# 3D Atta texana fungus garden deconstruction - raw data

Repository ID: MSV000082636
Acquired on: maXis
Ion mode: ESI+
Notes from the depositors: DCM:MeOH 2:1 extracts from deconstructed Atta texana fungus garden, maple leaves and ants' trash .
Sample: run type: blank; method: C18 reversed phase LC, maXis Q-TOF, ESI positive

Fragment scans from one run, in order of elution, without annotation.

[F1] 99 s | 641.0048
640.9996 [212], 631.0177 [113], 603.0270 [194], 602.0228 [1000], 582.0096 [145], 562.0234 [163], 542.0168 [91], 540.0065 [209], 538.0027 [90], 518.0106 [135], 498.1359 [82], 480.0466 [83], 462.2784 [100], 423.8849 [79], 359.1011 [76], 349.9267 [97], 309.9630 [91], 251.2019 [94], 213.1662 [84]

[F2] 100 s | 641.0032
641.0102 [158], 637.9789 [87], 622.0359 [110], 604.0199 [65], 603.0356 [244], 602.0255 [1000], 582.0146 [81], 562.0166 [86], 561.0234 [67], 480.8373 [80], 455.9431 [93], 343.0706 [79], 317.1274 [67], 305.9498 [73], 294.0664 [65], 274.9370 [81]

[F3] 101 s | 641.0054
622.0150 [81], 604.0192 [81], 603.0807 [60], 603.0319 [212], 602.1988 [68], 602.0261 [1000], 588.9785 [58], 582.0255 [64], 541.9999 [75], 540.0022 [94], 538.0187 [97], 499.9977 [63], 490.6973 [61], 470.0021 [70], 460.9840 [59], 455.9843 [81], 455.0096 [58], 413.2637 [72], 381.0258 [58], 380.2357 [63], 350.0821 [77], 339.0880 [61], 315.0383 [58], 265.0024 [86], 201.0056 [65]

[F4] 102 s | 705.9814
705.9843 [324], 703.9930 [48], 694.9550 [46], 685.9635 [100], 645.0173 [195], 644.0139 [1000], 623.0250 [54], 622.0274 [244], 603.0180 [69], 602.0245 [408], 573.9870 [51], 457.9863 [43], 453.9113 [51], 393.9663 [58], 382.1047 [53], 377.4432 [62], 364.8793 [47], 299.0439 [53], 273.0750 [43], 243.0154 [50], 229.0412 [57], 123.9977 [68]

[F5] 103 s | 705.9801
705.9833 [457], 691.0150 [47], 686.9932 [42], 685.9836 [44], 645.0270 [190], 644.0112 [1000], 623.8670 [47], 623.0327 [103], 622.0309 [366], 602.0285 [306], 582.0130 [54], 579.8250 [43], 562.0123 [67], 555.9475 [56], 442.0982 [41], 349.9237 [56], 289.9634 [62], 224.0597 [40], 198.0231 [44]

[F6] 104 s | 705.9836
705.9784 [669], 703.9814 [93], 685.9785 [67], 659.9564 [48], 645.0059 [195], 644.0096 [1000], 622.0246 [118], 603.0168 [160], 602.0240 [714], 582.0186 [185], 568.9169 [50], 542.0134 [53], 538.0396 [54], 505.1364 [48], 440.0010 [71], 393.9620 [49], 392.9729 [52], 348.0598 [51], 312.7907 [58], 292.1679 [48], 248.0709 [65], 247.0821 [82], 239.0660 [61]

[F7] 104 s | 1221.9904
1221.9895 [1000], 1218.7528 [60], 916.0173 [59], 912.6713 [55], 478.9504 [61], 307.1174 [56]

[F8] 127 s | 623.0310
623.0329 [974], 559.0196 [43], 558.0172 [354], 541.0089 [112], 540.0069 [1000], 478.9846 [48], 477.9907 [400], 475.9943 [233], 457.9857 [62], 455.9879 [227], 415.9737 [138], 413.9772 [155], 395.9673 [44], 393.9714 [234], 353.9564 [46], 351.9604 [80], 333.9497 [38], 331.9552 [128], 329.9580 [42], 291.9396 [48], 290.9283 [44], 289.9435 [71], 287.9487 [47], 269.9379 [37]

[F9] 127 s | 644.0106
644.0136 [1000], 637.9780 [54], 603.0268 [164], 602.0267 [518], 601.9830 [66], 599.9695 [41], 582.0640 [48], 582.0163 [200], 562.5793 [45], 544.0186 [82], 478.9617 [41], 477.9937 [80], 460.9978 [61], 456.9892 [41], 437.9705 [48], 435.9900 [49], 432.9124 [52], 430.0016 [56], 383.9533 [55], 383.1761 [42], 365.9471 [41], 335.0512 [44], 298.9240 [51], 207.1071 [56]

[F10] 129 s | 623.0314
623.0268 [964], 559.0147 [40], 558.0132 [332], 541.0057 [117], 540.0027 [1000], 478.9869 [46], 477.9877 [392], 475.9918 [234], 457.9825 [70], 455.9857 [195], 415.9706 [129], 413.9760 [140], 395.9643 [46], 393.9694 [226], 373.9624 [46], 353.9520 [46], 352.9440 [38], 351.9588 [89], 333.9496 [49], 331.9532 [117], 329.9578 [36], 311.9457 [39], 291.9385 [52], 290.9274 [34], 289.9422 [71], 287.9458 [46], 269.9365 [40], 125.9910 [35]

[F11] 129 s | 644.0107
644.0153 [1000], 637.9804 [77], 617.9701 [53], 603.0366 [151], 602.5157 [62], 602.0286 [416], 582.0262 [102], 561.9933 [56], 538.0216 [39], 519.9820 [40], 518.0419 [43], 512.1546 [54], 500.0000 [42], 484.9625 [67], 477.0031 [41], 457.9900 [38], 441.0883 [49], 408.0986 [39], 356.8939 [41], 354.9182 [41], 297.1085 [41], 290.9284 [47], 288.9537 [40], 270.9728 [56], 266.9903 [43], 251.1049 [51], 212.0316 [56], 166.9159 [50]

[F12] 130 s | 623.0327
623.0319 [929], 559.0187 [41], 558.0171 [324], 541.0078 [121], 540.0059 [1000], 478.9903 [45], 477.9891 [378], 475.9937 [242], 457.9823 [60], 455.9864 [207], 415.9724 [134], 413.9767 [149], 395.9658 [49], 393.9703 [217], 391.9756 [36], 373.9650 [36], 353.9541 [52], 351.9595 [81], 333.9478 [33], 331.9538 [98], 329.9581 [41], 291.9386 [37], 290.9256 [39], 289.9437 [57], 287.9468 [42], 269.9359 [45]

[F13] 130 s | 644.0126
644.0101 [1000], 617.9693 [54], 603.0374 [96], 602.0261 [481], 582.0240 [92], 541.2784 [53], 540.0065 [61], 509.2646 [57], 402.9758 [71], 387.9967 [71], 352.9633 [79], 343.0352 [89], 304.1528 [65], 270.9743 [74], 244.9202 [82], 209.9388 [64], 205.9881 [65]

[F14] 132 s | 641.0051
641.0133 [88], 637.9274 [65], 603.0245 [143], 602.0267 [1000], 549.0651 [63], 541.9937 [62], 533.9487 [95], 518.0039 [110], 441.0749 [61], 426.9627 [74], 421.1144 [67], 419.0944 [71], 416.0041 [63], 406.0698 [70], 337.2084 [79], 333.9288 [59], 199.0533 [59], 125.9958 [61]

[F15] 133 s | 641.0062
641.0098 [121], 622.0447 [86], 603.0234 [234], 602.0220 [1000], 594.9725 [70], 582.9978 [70], 582.0166 [82], 497.9936 [132], 455.9646 [66], 443.2074 [72], 350.9300 [75], 270.9888 [85], 201.0531 [68]

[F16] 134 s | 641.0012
640.9928 [110], 637.9737 [89], 631.8325 [74], 603.0170 [248], 602.0256 [1000], 582.0210 [94], 562.0111 [161], 540.0095 [74], 455.9938 [169], 420.8932 [72], 351.0836 [91], 269.9812 [83], 96.9174 [71]

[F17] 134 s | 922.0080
922.0121 [1000], 705.9593 [61], 644.0236 [147], 622.0253 [62], 561.9373 [52], 553.5035 [74], 530.2913 [52], 462.8603 [51], 461.1175 [55], 362.9582 [77], 360.0244 [59], 359.0290 [53], 315.0776 [55], 301.1297 [91], 299.9672 [61], 298.1733 [58], 279.1040 [52], 262.9858 [71], 256.9975 [58], 223.0883 [53]

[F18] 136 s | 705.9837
705.9942 [251], 685.9684 [65], 660.9980 [47], 645.0211 [92], 644.0150 [1000], 622.0281 [158], 602.0214 [327], 585.1391 [45], 573.3306 [46], 561.0082 [56], 539.0073 [47], 495.9612 [43], 482.7813 [44], 455.9840 [51], 440.1097 [46], 435.9747 [58], 378.1286 [48], 342.1614 [43], 328.0834 [44], 327.0663 [48], 323.1173 [48], 243.0576 [43], 237.0959 [47], 201.0092 [68], 102.9701 [69]

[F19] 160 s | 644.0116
644.0138 [1000], 604.0408 [47], 603.0123 [101], 602.0239 [403], 582.0527 [114], 582.0093 [105], 548.0178 [74], 520.0044 [66], 486.2323 [45], 483.8309 [70], 475.9805 [62], 407.1055 [44], 373.9660 [54], 372.9799 [51], 320.8972 [46], 306.9597 [45], 303.0531 [60], 296.8628 [48], 291.9402 [67], 266.9228 [47], 244.0474 [49], 233.0687 [49], 228.9742 [72], 227.1618 [66], 223.1245 [46], 191.1785 [54], 175.0349 [46], 168.0652 [58]

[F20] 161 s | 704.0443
686.9970 [56], 685.9843 [74], 645.0016 [78], 644.0128 [1000], 629.0729 [51], 623.9550 [54], 622.0754 [77], 622.0281 [86], 602.0218 [172], 582.0585 [61], 582.0118 [190], 539.9901 [54], 518.9969 [75], 514.8229 [54], 455.9825 [47], 436.9924 [53], 428.2202 [48], 412.7656 [95], 365.1292 [71], 359.0086 [71], 343.9870 [51], 343.0252 [71], 321.9036 [55], 244.0861 [70], 228.8906 [72], 202.1311 [62], 169.0449 [48], 120.9834 [55]

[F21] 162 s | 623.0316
623.0317 [945], 559.0185 [40], 558.0161 [347], 541.0085 [118], 540.0061 [1000], 478.9879 [50], 477.9892 [401], 475.9930 [219], 457.9843 [63], 455.9874 [199], 415.9723 [140], 413.9768 [145], 393.9705 [219], 353.9564 [46], 351.9604 [86], 333.9500 [41], 331.9524 [114], 329.9564 [37], 291.9387 [44], 290.9282 [34], 289.9429 [60], 269.9358 [46]

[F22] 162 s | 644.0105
644.0141 [1000], 635.9792 [58], 622.0289 [87], 617.9603 [121], 603.0303 [91], 602.0249 [550], 582.0122 [151], 542.0032 [50], 520.0088 [76], 517.9907 [99], 433.9845 [50], 390.0349 [68], 377.1454 [86], 352.9405 [53], 352.1120 [53], 311.0000 [69], 310.9451 [59], 307.1556 [63], 301.1407 [55], 251.0941 [62], 219.0055 [51], 187.8863 [65]

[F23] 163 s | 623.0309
623.0326 [916], 559.0219 [44], 558.0177 [330], 541.0088 [131], 540.0067 [1000], 478.9904 [52], 477.9897 [392], 475.9941 [228], 457.9843 [78], 455.9879 [202], 415.9738 [136], 413.9769 [151], 395.9667 [47], 393.9705 [242], 373.9652 [41], 353.9559 [48], 352.9456 [34], 351.9605 [89], 349.9643 [34], 333.9514 [41], 331.9544 [128], 311.9495 [39], 291.9395 [38], 290.9285 [46], 289.9436 [62], 287.9490 [48], 269.9383 [37], 125.9914 [38]

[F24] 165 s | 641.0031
641.0079 [255], 631.5139 [59], 603.0156 [161], 602.0226 [1000], 582.0223 [143], 548.9368 [59], 525.9313 [74], 455.0009 [68], 453.0978 [62], 449.9251 [81], 433.0819 [61], 411.0008 [68], 324.0789 [59], 317.0927 [61], 310.9787 [67], 231.0914 [61], 215.0476 [65], 157.0954 [59], 104.1068 [82]

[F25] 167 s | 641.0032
624.0375 [38], 603.0334 [93], 602.0219 [1000], 582.0135 [69], 573.9877 [43], 561.9945 [40], 557.9566 [40], 553.2461 [38], 540.0057 [108], 538.0125 [70], 507.1246 [39], 501.0214 [39], 472.2404 [64], 455.9872 [44], 441.8900 [50], 407.0160 [40], 393.9637 [58], 387.1698 [49], 377.9425 [44], 334.9357 [68], 333.1316 [38], 289.9375 [48], 261.0255 [46], 260.9840 [52], 228.9771 [48], 168.0031 [41]

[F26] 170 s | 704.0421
685.9676 [77], 677.9879 [68], 660.1838 [51], 645.0067 [122], 644.0131 [1000], 622.0253 [103], 606.0052 [58], 602.0318 [181], 563.1164 [48], 535.9355 [47], 527.0590 [58], 478.0048 [74], 468.9908 [53], 439.0627 [46], 430.9402 [53], 430.0352 [62], 428.1990 [88], 409.0091 [50], 405.0752 [47], 402.9894 [46], 369.1233 [47], 336.1307 [46], 299.0987 [46], 249.1142 [59], 239.1218 [55], 225.0502 [57], 167.0594 [58]

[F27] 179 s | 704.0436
648.0300 [51], 645.0172 [153], 644.0073 [1000], 622.0341 [126], 616.8307 [50], 602.0214 [204], 582.0128 [59], 538.0187 [58], 496.0545 [54], 477.9850 [51], 463.2107 [52], 433.1111 [49], 393.0376 [70], 374.0064 [58], 369.9082 [76], 355.0651 [54], 313.2162 [63], 285.0057 [51], 187.1704 [79]

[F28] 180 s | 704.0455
685.9727 [55], 678.9370 [56], 645.0120 [252], 644.0154 [1000], 641.0087 [49], 632.9418 [56], 602.0161 [140], 589.8359 [49], 540.0016 [50], 453.0133 [73], 439.2543 [51], 409.4543 [77], 401.1276 [51], 375.9169 [58], 338.4201 [62], 302.0817 [53], 231.1310 [58]

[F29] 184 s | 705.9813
705.9876 [238], 665.8278 [51], 645.0063 [111], 644.0126 [1000], 643.9368 [35], 622.0255 [133], 602.0298 [68], 538.0018 [51], 501.3301 [42], 461.9084 [57], 359.0188 [42], 285.0054 [35], 183.0736 [42]

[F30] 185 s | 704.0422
645.0092 [155], 644.0137 [1000], 622.0320 [46], 603.0597 [55], 602.0202 [414], 464.2532 [90], 453.9301 [44], 428.9137 [57], 373.0383 [63], 335.1442 [54], 322.0418 [60], 300.0653 [71], 298.0820 [44], 227.0261 [51], 172.0385 [55], 167.1283 [73], 137.0103 [54]

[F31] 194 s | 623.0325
623.0338 [943], 559.0218 [40], 558.0176 [339], 541.0095 [113], 540.0066 [1000], 478.9861 [37], 477.9900 [384], 475.9934 [232], 457.9846 [60], 455.9876 [202], 415.9734 [146], 413.9764 [148], 395.9657 [43], 393.9709 [241], 373.9657 [37], 353.9539 [54], 351.9596 [88], 333.9502 [39], 331.9528 [119], 290.9285 [41], 289.9445 [70], 287.9471 [37], 269.9366 [38]

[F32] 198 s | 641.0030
623.9658 [56], 622.0328 [80], 603.0197 [96], 602.0244 [1000], 600.9932 [47], 600.8110 [41], 597.9559 [41], 582.0120 [66], 544.1953 [43], 540.0070 [125], 527.2256 [65], 518.0385 [43], 479.0010 [62], 467.2594 [46], 461.9072 [41], 418.9133 [53], 400.8574 [41], 399.1868 [43], 393.9850 [48], 239.0269 [43], 153.0377 [49]

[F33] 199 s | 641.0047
622.0283 [67], 604.0157 [69], 603.0241 [405], 602.0217 [1000], 582.0235 [78], 546.9236 [71], 545.3823 [69], 540.0106 [97], 528.2687 [68], 527.0070 [67], 449.7688 [73], 388.1315 [75], 376.2488 [67], 350.9948 [85], 309.9597 [73], 235.0907 [117], 221.0849 [90], 150.0279 [73]

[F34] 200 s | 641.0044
641.0037 [101], 638.9777 [39], 627.2985 [61], 604.0381 [45], 603.0311 [203], 602.0249 [1000], 583.0178 [93], 582.0314 [52], 517.9972 [125], 516.5049 [44], 477.9834 [53], 456.9393 [48], 456.0005 [61], 421.9807 [41], 395.9641 [47], 380.9533 [39], 368.1415 [40], 338.1466 [45], 337.1788 [50], 331.0300 [47], 288.0048 [53], 275.0774 [60], 248.9840 [51], 246.9843 [44], 239.0588 [49], 223.0305 [39], 221.0536 [42]

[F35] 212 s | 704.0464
685.9843 [58], 658.0146 [58], 645.0286 [120], 644.0094 [1000], 602.0239 [222], 540.0162 [58], 529.9852 [64], 474.0608 [53], 464.9942 [64], 456.9806 [59], 450.7254 [58], 377.8841 [56], 372.0132 [68], 364.1021 [59], 360.2593 [73], 306.8578 [55], 280.9441 [60], 269.1856 [69], 253.0765 [59], 111.1184 [87]

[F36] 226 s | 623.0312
623.0327 [986], 559.0204 [43], 558.0170 [365], 541.0084 [118], 540.0063 [1000], 478.9892 [42], 477.9891 [405], 475.9940 [225], 457.9836 [73], 455.9878 [193], 415.9728 [156], 413.9764 [149], 395.9656 [40], 393.9704 [233], 373.9633 [50], 353.9567 [55], 351.9592 [80], 331.9530 [137], 329.9609 [35], 311.9469 [36], 291.9376 [43], 290.9275 [43], 289.9436 [69], 287.9486 [36]

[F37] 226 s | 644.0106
644.0089 [1000], 641.4928 [120], 639.9722 [56], 603.0176 [107], 602.0226 [774], 583.0327 [54], 582.0016 [53], 563.0175 [68], 549.0488 [55], 544.9304 [53], 540.0123 [137], 539.0149 [57], 538.7692 [53], 518.0016 [58], 407.0995 [53], 348.9942 [61], 337.9623 [84], 320.9904 [91], 295.1907 [56], 288.8738 [62], 276.1122 [56], 248.9901 [54], 233.1273 [59], 191.0195 [64], 101.9971 [100]

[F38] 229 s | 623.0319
623.0312 [865], 558.0172 [312], 541.0092 [116], 540.0060 [1000], 478.9897 [48], 477.9892 [397], 475.9940 [224], 457.9840 [68], 455.9872 [191], 416.9612 [31], 415.9720 [151], 413.9775 [133], 395.9680 [36], 393.9705 [225], 373.9649 [41], 353.9551 [51], 352.9451 [41], 351.9584 [79], 333.9495 [40], 331.9532 [103], 329.9575 [33], 311.9473 [32], 291.9393 [49], 290.9277 [42], 289.9442 [68], 287.9479 [48], 269.9366 [32], 245.9363 [34]

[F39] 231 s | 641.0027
640.9965 [164], 623.0068 [98], 604.9912 [99], 603.0247 [132], 602.0231 [1000], 599.2570 [96], 565.8338 [86], 540.0085 [268], 538.0397 [106], 519.2080 [106], 512.2758 [132], 487.0222 [96], 478.0046 [254], 421.0146 [106], 414.2660 [94], 360.2267 [89], 344.9126 [88], 327.0865 [127], 300.9821 [163], 280.9794 [94], 275.9799 [104], 261.0378 [106], 235.0963 [112]

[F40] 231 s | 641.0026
641.0088 [237], 637.9739 [78], 622.0140 [99], 614.9711 [75], 603.0240 [306], 602.0251 [1000], 531.2949 [90], 510.1671 [83], 480.9847 [86], 476.7900 [95], 475.1201 [91], 467.2054 [80], 428.2379 [78], 406.2107 [98], 392.1167 [76], 384.9510 [99], 380.2032 [78], 376.9998 [75], 372.9863 [109], 350.9352 [87], 335.1789 [72], 313.2084 [74], 303.1377 [96], 293.1044 [74], 279.0818 [79], 259.1205 [72], 230.1110 [92], 175.0231 [96]

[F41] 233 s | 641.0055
625.0035 [52], 622.0409 [94], 617.2244 [55], 602.0253 [1000], 583.6810 [55], 582.0157 [151], 540.0176 [92], 538.0089 [97], 513.9072 [53], 507.9777 [52], 502.0250 [66], 486.9839 [55], 474.9681 [57], 457.0010 [64], 376.8829 [54], 353.9343 [86], 350.0166 [60], 338.9745 [61], 315.0511 [72], 292.9028 [67], 284.1579 [52], 270.9037 [56], 251.1187 [71], 246.9124 [56]

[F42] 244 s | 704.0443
655.3745 [56], 645.0233 [171], 644.9390 [55], 644.0129 [1000], 602.0119 [141], 423.0759 [66], 365.0994 [58], 309.9380 [59], 300.9331 [54], 225.1068 [57], 167.0557 [54]

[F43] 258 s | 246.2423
246.2407 [1000], 237.0781 [54], 228.2283 [66], 221.0498 [53], 211.1184 [63], 203.0345 [66], 202.2254 [61], 200.2144 [62], 180.1740 [109], 170.0854 [60], 163.1416 [49], 146.1136 [51], 139.1387 [74], 139.0631 [52], 138.0955 [82], 124.0879 [124], 105.0662 [54], 97.1040 [80]

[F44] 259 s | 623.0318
623.0306 [844], 559.0197 [43], 558.0162 [320], 541.0066 [112], 540.0058 [1000], 478.9831 [42], 477.9885 [386], 475.9936 [226], 457.9829 [64], 455.9869 [199], 415.9720 [132], 413.9761 [153], 395.9654 [40], 393.9701 [204], 373.9638 [45], 371.9676 [33], 353.9551 [50], 351.9602 [88], 333.9479 [36], 331.9536 [107], 329.9577 [32], 309.9497 [34], 291.9391 [41], 290.9281 [38], 289.9421 [64], 287.9478 [38], 269.9372 [44], 125.9920 [49]

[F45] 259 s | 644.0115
622.0386 [82], 603.0368 [131], 602.0236 [1000], 562.0134 [89], 552.9690 [97], 540.0061 [128], 483.9210 [80], 474.9694 [94], 455.9769 [198], 453.0316 [95], 301.1136 [92], 288.0178 [80], 284.0066 [103], 257.9522 [121], 246.9753 [91], 235.0316 [80], 234.9125 [115], 207.0531 [107], 183.0031 [89]

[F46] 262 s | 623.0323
623.0311 [970], 559.0201 [43], 558.0168 [348], 541.0092 [109], 540.0060 [1000], 478.9879 [47], 477.9894 [420], 475.9941 [227], 457.9848 [73], 455.9884 [192], 415.9729 [130], 413.9762 [154], 395.9656 [49], 393.9710 [253], 373.9641 [48], 353.9582 [44], 351.9597 [84], 333.9497 [50], 331.9538 [121], 329.9583 [41], 291.9389 [43], 290.9280 [41], 289.9437 [76], 287.9475 [43], 269.9370 [39], 125.9921 [38]

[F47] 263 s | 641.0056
622.0267 [102], 603.0159 [172], 602.0302 [1000], 575.9648 [68], 538.0147 [91], 500.8521 [66], 465.3188 [85], 447.0527 [79], 439.1448 [64], 439.0894 [89], 391.0259 [79], 366.9489 [70], 309.9944 [70], 307.9574 [67], 281.1071 [87], 263.1562 [67], 256.8605 [82], 229.0494 [86], 184.0731 [108], 152.0729 [64]

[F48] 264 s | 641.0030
641.0103 [87], 623.9557 [64], 603.0219 [88], 602.0209 [1000], 582.0060 [142], 538.0273 [95], 520.0016 [83], 518.0004 [104], 514.9937 [74], 494.9344 [74], 453.0946 [68], 321.2268 [83], 311.9415 [66], 299.0808 [83], 297.0356 [79], 289.0751 [76], 253.1559 [70], 252.1318 [68], 225.1021 [87], 206.9865 [94], 161.0306 [75], 125.9956 [72], 123.0805 [120]

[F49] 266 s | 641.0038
641.0129 [155], 631.0009 [69], 603.0384 [105], 602.0239 [1000], 568.0370 [73], 550.7783 [87], 540.0035 [122], 532.9214 [88], 516.9865 [82], 508.0352 [73], 455.9904 [116], 403.0110 [89], 397.0706 [78], 393.9817 [69], 378.8669 [67], 355.0574 [78], 349.1448 [101], 344.9533 [83], 326.9787 [92], 317.0475 [81], 315.1081 [87], 252.0929 [71], 246.9141 [73], 211.1445 [71], 204.0605 [83], 109.0624 [94]

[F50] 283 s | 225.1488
225.1449 [1000], 223.0909 [173], 216.9905 [208], 210.1263 [764], 209.0840 [204], 209.0080 [456], 207.2326 [204], 206.1180 [170], 177.9554 [220], 157.0013 [220], 156.9807 [217], 149.0239 [189], 141.0721 [167], 130.8866 [239], 128.9680 [176], 119.0885 [185], 113.9643 [208], 109.1035 [201]

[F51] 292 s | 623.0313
623.0312 [883], 559.0164 [47], 558.0150 [357], 541.0098 [119], 540.0054 [1000], 478.9869 [45], 477.9894 [390], 475.9922 [244], 457.9834 [75], 455.9872 [210], 415.9728 [140], 413.9776 [159], 395.9677 [43], 393.9702 [250], 373.9638 [41], 353.9541 [47], 352.9470 [35], 351.9595 [103], 333.9515 [44], 331.9529 [121], 329.9580 [48], 311.9481 [33], 291.9383 [42], 290.9259 [39], 289.9422 [84], 287.9480 [48], 274.9319 [33], 269.9380 [42]
